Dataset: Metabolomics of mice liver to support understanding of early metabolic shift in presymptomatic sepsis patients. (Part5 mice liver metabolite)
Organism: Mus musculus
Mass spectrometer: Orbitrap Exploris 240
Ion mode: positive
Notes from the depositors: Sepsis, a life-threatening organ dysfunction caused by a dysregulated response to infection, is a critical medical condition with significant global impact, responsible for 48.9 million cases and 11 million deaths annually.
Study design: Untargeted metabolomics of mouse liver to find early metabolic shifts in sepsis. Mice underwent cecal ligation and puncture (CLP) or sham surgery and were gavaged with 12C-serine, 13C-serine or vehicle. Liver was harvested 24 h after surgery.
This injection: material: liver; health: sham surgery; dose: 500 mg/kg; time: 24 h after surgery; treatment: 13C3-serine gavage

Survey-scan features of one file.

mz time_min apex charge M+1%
243.134 5.79 9.3e5 1 11
242.150 5.79 8.6e5 - -
90.055 5.79 7.7e5 - -
360.213 5.79 2.9e5 - -
282.142 5.79 2.9e5 - -
423.224 5.79 2.2e5 - -
288.192 5.79 1.3e5 - -
246.114 5.79 1.1e5 - -
306.163 5.79 1.1e5 - -
629.669 5.79 9.4e4 3 105
372.135 5.79 8.7e4 - -
448.782 5.79 8.7e4 - -
202.107 5.80 1.1e6 1 10
240.079 5.80 9.2e5 1 13
269.159 5.80 4.5e5 1 11
184.097 5.80 3.7e5 - -
258.074 5.80 3.6e5 - -
333.156 5.80 1.5e5 - -
424.225 5.80 1.2e5 - -
259.105 5.80 9.5e4 - -
517.275 5.81 2.0e5 2 72
501.754 5.81 1.4e5 - -
382.197 5.81 9.6e4 - -
179.070 5.82 9.2e5 - -
249.127 5.82 8.5e5 1 10
136.076 5.82 3.0e5 - -
218.079 5.82 2.5e5 - -
137.060 5.82 1.7e5 - -
265.122 5.83 5.0e5 - -
221.170 5.83 4.4e5 - -
143.118 5.83 3.1e5 - -
382.180 5.83 2.9e5 - -
297.144 5.83 1.4e5 - -
234.177 5.83 1.3e5 - -
652.855 5.83 1.1e5 2 56
402.211 5.83 1.0e5 - -
467.348 5.83 8.8e4 - -
189.123 5.84 1.0e6 1 9
254.094 5.84 6.4e5 1 12
247.129 5.84 3.2e5 - -
659.372 5.84 2.8e5 1 35
206.139 5.84 2.0e5 - -
211.105 5.84 1.1e5 - -
120.081 5.85 4.0e5 1 6
354.195 5.85 1.8e5 - -
477.235 5.85 1.8e5 - -
523.257 5.85 1.8e5 - -
501.315 5.85 1.6e5 - -
300.155 5.85 1.4e5 - -
245.090 5.85 1.1e5 - -
551.250 5.85 9.5e4 - -
423.235 5.85 9.1e4 - -
132.102 5.87 1.0e6 1 6
225.121 5.87 5.4e5 1 11
373.244 5.87 3.6e5 - -
157.134 5.87 3.1e5 - -
185.128 5.87 1.8e5 - -
274.176 5.87 1.6e5 - -
104.071 5.87 1.1e5 - -
303.064 5.87 1.0e5 - -
312.153 5.88 3.6e5 - -
401.287 5.88 1.6e5 - -
252.109 5.88 1.5e5 - -
504.647 5.88 1.5e5 3 77
256.850 5.89 5.0e5 3 52
300.217 5.89 4.2e5 - -
255.132 5.89 3.6e5 - -
290.171 5.89 3.4e5 - -
306.145 5.89 2.3e5 - -
215.139 5.89 1.5e5 - -
692.373 5.89 1.1e5 - -
187.144 5.89 8.8e4 - -
80.049 5.90 5.5e5 - -
417.246 5.90 2.9e5 - -
333.192 5.90 1.9e5 1 19
589.259 5.90 1.6e5 2 54
281.099 5.91 3.3e5 - -
269.160 5.91 3.2e5 - -
293.687 5.91 2.3e5 - -
314.716 5.91 1.8e5 - -
331.198 5.91 1.7e5 - -
663.353 5.91 1.5e5 3 97
369.175 5.91 1.5e5 - -
347.192 5.91 1.4e5 - -
302.160 5.91 9.3e4 - -
253.128 5.92 6.6e5 - -
308.197 5.92 5.3e5 - -
350.171 5.92 2.6e5 - -
270.155 5.92 1.6e5 - -
373.281 5.92 1.1e5 - -
382.180 5.93 4.0e5 1 17
159.102 5.93 3.2e5 - -
499.251 5.93 3.1e5 - -
258.170 5.93 2.3e5 - -
242.666 5.93 1.7e5 - -
85.065 5.93 1.7e5 - -
360.213 5.93 1.2e5 - -
279.137 5.93 1.0e5 - -
344.211 5.94 5.9e5 2 35
264.188 5.94 1.3e5 - -
427.139 5.94 1.1e5 - -
346.186 5.94 9.6e4 - -
288.192 5.96 5.0e5 - -
313.122 5.96 2.9e5 - -
344.228 5.96 2.9e5 - -
310.174 5.96 2.1e5 - -
253.152 5.96 1.7e5 - -
199.144 5.96 1.7e5 - -
248.095 5.96 1.7e5 - -
526.863 5.96 1.5e5 2 43
250.093 5.97 1.1e6 1 13
361.198 5.97 5.6e5 - -
350.217 5.97 3.3e5 3 46
680.292 5.97 1.9e5 - -
524.822 5.97 1.8e5 - -
450.209 5.97 1.8e5 2 50
540.179 5.97 1.2e5 - -
336.203 5.98 1.0e6 1 19
467.961 5.98 7.7e5 3 86
531.530 5.98 3.3e5 2 64
701.438 5.98 2.6e5 2 87
283.126 5.98 1.7e5 - -
165.112 5.98 1.6e5 - -
183.149 5.98 1.4e5 - -
246.145 5.98 1.2e5 - -
197.128 5.98 1.1e5 - -
532.282 5.98 1.1e5 - -
708.372 5.99 6.7e5 3 124
531.781 5.99 3.4e5 - -
658.341 5.99 3.4e5 3 106
689.364 5.99 1.7e5 3 125
343.531 5.99 1.5e5 - -
501.303 5.99 1.4e5 - -
368.229 5.99 1.1e5 - -
401.287 5.99 9.5e4 - -
523.285 5.99 9.1e4 - -
517.639 5.99 9.0e4 - -
332.218 5.99 8.7e4 - -
225.121 6.00 1.2e6 - -
233.149 6.00 9.9e5 - -
256.175 6.00 9.7e5 - -
133.086 6.00 6.6e5 - -
254.094 6.00 5.9e5 - -
462.238 6.00 3.2e5 - -
251.106 6.00 3.1e5 - -
261.131 6.00 2.3e5 - -
503.830 6.00 2.3e5 - -
255.131 6.00 2.2e5 - -
177.112 6.00 2.0e5 - -
256.091 6.00 1.8e5 - -
409.172 6.00 1.6e5 - -
241.095 6.00 1.2e5 - -
530.764 6.00 1.0e5 - -
267.134 6.01 5.2e5 - -
274.212 6.01 3.9e5 - -
219.134 6.01 2.7e5 - -
475.265 6.01 2.2e5 - -
359.229 6.01 1.8e5 - -
229.118 6.01 1.6e5 - -
269.111 6.01 1.3e5 - -
685.616 6.01 1.3e5 - -
195.113 6.01 1.2e5 - -
685.365 6.01 1.1e5 - -
364.755 6.01 9.7e4 - -
526.361 6.02 2.4e5 - -
201.123 6.02 1.6e5 - -
178.134 6.02 1.2e5 - -
375.767 6.02 1.0e5 - -
324.190 6.02 9.8e4 - -
302.207 6.03 5.7e5 - -
470.633 6.03 4.1e5 3 84
705.446 6.03 3.3e5 2 85
584.205 6.03 3.0e5 - -
491.640 6.03 2.9e5 3 69
434.249 6.03 2.4e5 2 45
373.245 6.03 2.1e5 - -
351.243 6.03 2.1e5 3 61
213.160 6.03 2.0e5 - -
221.096 6.03 1.7e5 - -
293.117 6.03 1.5e5 - -
692.045 6.03 1.2e5 3 115
553.800 6.03 1.0e5 - -
274.176 6.05 1.1e6 1 12
313.186 6.05 3.2e5 1 15
104.053 6.05 2.5e5 - -
296.158 6.05 2.2e5 - -
257.093 6.05 1.8e5 - -
208.133 6.05 1.3e5 - -
293.153 6.05 9.6e4 - -
472.968 6.05 9.3e4 - -
388.232 6.06 5.8e5 3 65
581.844 6.06 3.5e5 2 66
292.133 6.06 2.9e5 - -
771.154 6.06 2.4e5 2 60
502.786 6.06 2.3e5 2 50
771.405 6.06 2.3e5 - -
368.703 6.06 2.0e5 - -
770.903 6.06 1.5e5 - -
347.145 6.06 1.5e5 - -
373.232 6.06 1.4e5 - -
442.757 6.06 1.4e5 - -
330.212 6.06 1.3e5 - -
538.213 6.06 1.2e5 - -
606.877 6.07 3.7e5 2 73
316.175 6.07 2.6e5 - -
244.154 6.07 2.2e5 - -
260.160 6.07 2.1e5 - -
525.651 6.07 1.2e5 3 133
478.625 6.08 3.3e5 3 70
302.111 6.08 2.7e5 - -
435.271 6.08 2.7e5 - -
263.103 6.08 1.7e5 - -
157.083 6.08 1.6e5 - -
572.313 6.08 1.2e5 - -
361.208 6.08 9.7e4 - -
563.272 6.08 8.7e4 - -
300.199 6.09 1.1e6 2 39
563.666 6.09 6.7e5 3 97
511.250 6.09 5.1e5 2 51
423.001 6.09 2.9e5 - -
447.738 6.09 2.2e5 2 55
350.217 6.09 1.7e5 - -
527.218 6.09 1.5e5 - -
320.163 6.09 1.4e5 - -
336.159 6.09 1.4e5 - -
407.265 6.09 1.3e5 - -
449.258 6.09 1.3e5 - -
382.197 6.09 1.2e5 - -
599.390 6.10 7.1e5 1 39
69.045 6.10 5.7e5 - -
274.213 6.10 4.8e5 - -
406.901 6.10 4.5e5 3 59
544.280 6.10 3.1e5 2 55
614.343 6.10 1.7e5 3 90
304.187 6.10 1.2e5 - -
294.145 6.11 8.2e5 1 16
574.329 6.11 3.7e5 2 68
359.265 6.11 3.2e5 - -
135.102 6.11 2.8e5 - -
388.254 6.11 2.0e5 - -
117.091 6.11 1.9e5 - -
397.994 6.11 1.5e5 - -
225.121 6.12 7.5e5 1 11
426.755 6.12 7.4e5 - -
426.505 6.12 6.7e5 2 55
223.108 6.12 6.4e5 - -
568.338 6.12 4.8e5 3 125
676.358 6.12 4.5e5 2 51
222.149 6.12 3.0e5 - -
113.096 6.12 2.9e5 - -
601.331 6.12 2.7e5 - -
497.277 6.12 2.5e5 2 49
158.118 6.12 2.4e5 - -
95.086 6.12 1.7e5 - -
393.222 6.12 1.6e5 - -
665.679 6.12 1.5e5 - -
115.075 6.12 1.5e5 - -
326.168 6.12 1.4e5 - -
177.112 6.12 1.4e5 - -
348.177 6.12 9.6e4 - -
316.127 6.12 8.8e4 - -
235.111 6.13 1.2e6 - -
203.139 6.13 9.0e5 - -
169.086 6.13 6.2e5 - -
401.251 6.13 4.1e5 - -
313.186 6.13 3.1e5 - -
396.213 6.13 3.0e5 - -
254.094 6.13 2.4e5 - -
257.093 6.13 2.1e5 - -
276.134 6.13 2.1e5 - -
237.106 6.13 1.9e5 - -
164.074 6.13 1.9e5 - -
642.375 6.13 1.7e5 2 85
458.309 6.13 1.4e5 - -
638.359 6.13 1.3e5 - -
568.548 6.13 1.2e5 - -
151.075 6.13 1.1e5 - -
474.292 6.15 1.2e6 1 22
199.058 6.15 7.5e5 1 9
525.272 6.15 6.6e5 2 53
414.236 6.15 5.5e5 3 82
314.181 6.15 4.6e5 - -
297.154 6.15 3.6e5 - -
757.394 6.15 2.2e5 3 81
132.102 6.15 2.1e5 - -
362.218 6.15 2.0e5 - -
262.119 6.15 1.6e5 - -
563.796 6.15 1.4e5 2 75
690.637 6.16 1.2e6 2 42
690.387 6.16 9.2e5 2 98
253.152 6.16 6.5e5 - -
552.711 6.16 5.9e5 - -
545.818 6.16 5.8e5 2 57
227.079 6.16 5.5e5 - -
552.911 6.16 5.2e5 - -
677.390 6.16 3.4e5 3 113
552.511 6.16 3.4e5 - -
130.086 6.16 2.9e5 - -
553.112 6.16 2.8e5 - -
283.129 6.16 2.5e5 - -
352.187 6.16 2.3e5 - -
251.137 6.16 1.7e5 - -
305.022 6.16 1.7e5 - -
920.179 6.16 1.6e5 3 184
282.170 6.16 1.4e5 - -
508.295 6.16 1.3e5 2 73
185.165 6.16 9.8e4 - -
419.244 6.16 9.4e4 - -
331.198 6.16 9.3e4 - -
302.219 6.17 9.1e5 - -
368.229 6.17 5.2e5 - -
392.903 6.17 3.4e5 3 58
328.732 6.17 2.9e5 - -
508.544 6.17 1.9e5 - -
129.055 6.17 1.5e5 - -
179.128 6.17 1.2e5 - -
111.044 6.17 1.0e5 - -
642.026 6.17 1.0e5 - -
117.055 6.18 1.2e6 1 6
415.748 6.18 9.5e5 2 46
247.165 6.18 8.3e5 - -
708.076 6.18 7.5e5 3 114
531.560 6.18 4.9e5 - -
531.309 6.18 3.8e5 2 69
192.069 6.18 3.2e5 - -
144.066 6.18 2.9e5 - -
324.155 6.18 2.7e5 - -
712.645 6.18 2.7e5 - -
712.396 6.18 2.5e5 2 59
269.147 6.18 2.1e5 - -
312.153 6.18 1.9e5 - -
712.144 6.18 1.8e5 - -
290.171 6.18 1.4e5 - -
153.091 6.18 1.4e5 - -
445.636 6.18 1.4e5 3 70
594.014 6.18 1.0e5 - -
109.065 6.18 9.5e4 - -
87.044 6.18 9.0e4 - -
150.058 6.18 8.7e4 - -
382.227 6.19 7.7e5 2 45
166.086 6.19 7.0e5 - -
516.814 6.19 4.9e5 2 51
259.105 6.19 3.4e5 - -
209.138 6.19 3.4e5 - -
579.799 6.19 1.6e5 2 53
185.128 6.19 1.4e5 - -
649.347 6.20 3.6e5 3 78
473.760 6.20 3.5e5 2 31
598.376 6.20 2.0e5 - -
594.846 6.20 1.8e5 2 97
282.142 6.20 1.5e5 - -
593.345 6.20 1.3e5 - -
404.222 6.20 1.2e5 2 54
171.114 6.20 1.2e5 - -
208.133 6.20 1.1e5 - -
599.391 6.21 7.3e5 1 40
300.700 6.21 6.5e5 - -
456.282 6.21 5.2e5 - -
371.716 6.21 4.4e5 - -
408.740 6.21 3.8e5 2 57
113.060 6.21 3.4e5 - -
265.122 6.21 3.3e5 - -
472.240 6.21 3.1e5 - -
708.016 6.21 1.9e5 - -
243.134 6.21 1.8e5 - -
449.796 6.21 1.6e5 - -
501.972 6.21 1.5e5 3 56
332.182 6.21 9.0e4 - -
509.793 6.22 8.1e5 2 56
233.149 6.22 4.6e5 - -
535.064 6.22 4.0e5 - -
549.986 6.22 3.7e5 3 78
534.813 6.22 3.5e5 2 78
616.855 6.22 3.4e5 - -
316.175 6.22 3.3e5 - -
712.748 6.22 2.9e5 3 115
289.116 6.22 2.5e5 - -
374.238 6.22 2.2e5 - -
520.785 6.22 2.1e5 - -
707.815 6.22 1.7e5 - -
357.212 6.22 1.5e5 - -
73.065 6.22 1.4e5 - -
708.217 6.22 1.4e5 - -
884.517 6.22 1.2e5 - -
607.676 6.22 1.2e5 - -
665.673 6.22 1.0e5 - -
196.097 6.22 9.4e4 - -
472.324 6.22 9.1e4 - -
380.229 6.24 3.4e5 - -
647.398 6.24 1.7e5 - -
459.264 6.24 1.2e5 - -
658.377 6.25 1.2e6 - -
822.469 6.25 1.0e6 - -
822.218 6.25 1.0e6 - -
657.775 6.25 9.7e5 1 25
548.481 6.25 6.8e5 3 63
548.648 6.25 6.4e5 - -
821.967 6.25 5.3e5 1 57
658.577 6.25 5.2e5 - -
822.719 6.25 4.9e5 - -
